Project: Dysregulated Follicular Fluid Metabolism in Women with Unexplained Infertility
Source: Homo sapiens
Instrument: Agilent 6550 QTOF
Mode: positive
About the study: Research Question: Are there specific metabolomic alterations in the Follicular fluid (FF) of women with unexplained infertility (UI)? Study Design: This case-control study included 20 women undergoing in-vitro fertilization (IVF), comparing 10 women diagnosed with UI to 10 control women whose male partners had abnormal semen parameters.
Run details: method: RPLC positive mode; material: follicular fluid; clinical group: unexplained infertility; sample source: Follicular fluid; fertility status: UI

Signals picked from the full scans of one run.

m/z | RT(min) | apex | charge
125.059 | 21.83 | 7.6e2 | -
125.105 | 21.83 | 6.9e2 | -
174.056 | 21.83 | 3.9e2 | -
313.271 | 21.83 | 3.7e2 | -
544.586 | 21.83 | 3.4e2 | -
112.977 | 21.85 | 4.1e2 | -
279.156 | 21.85 | 3.2e2 | -
254.822 | 21.87 | 4.5e2 | -
201.102 | 21.87 | 3.9e2 | -
385.344 | 21.87 | 2.8e2 | -
108.067 | 21.88 | 1.4e3 | -
110.070 | 21.88 | 1.2e3 | -
128.069 | 21.88 | 7.0e2 | -
145.039 | 21.88 | 4.8e2 | -
215.087 | 21.88 | 4.7e2 | -
197.079 | 21.88 | 4.6e2 | -
130.995 | 21.88 | 4.5e2 | -
251.199 | 21.88 | 4.0e2 | -
141.958 | 21.88 | 4.0e2 | -
101.079 | 21.88 | 3.8e2 | -
310.075 | 21.88 | 3.0e2 | -
534.576 | 21.88 | 2.7e2 | -
129.054 | 21.90 | 6.6e2 | -
186.069 | 21.90 | 5.0e2 | -
211.089 | 21.90 | 3.7e2 | -
652.489 | 21.90 | 2.7e2 | -
157.068 | 21.92 | 5.1e2 | -
188.069 | 21.92 | 4.7e2 | -
174.054 | 21.92 | 4.6e2 | -
148.096 | 21.92 | 2.9e2 | -
128.106 | 21.93 | 4.5e2 | -
146.091 | 21.93 | 4.4e2 | -
169.121 | 21.93 | 3.5e2 | -
281.246 | 21.95 | 4.6e2 | -
167.071 | 21.95 | 3.6e2 | -
594.531 | 21.95 | 2.9e2 | -
147.045 | 21.98 | 1.5e3 | -
115.076 | 21.98 | 4.6e2 | -
151.039 | 22.02 | 4.8e2 | -
376.257 | 22.02 | 4.6e2 | -
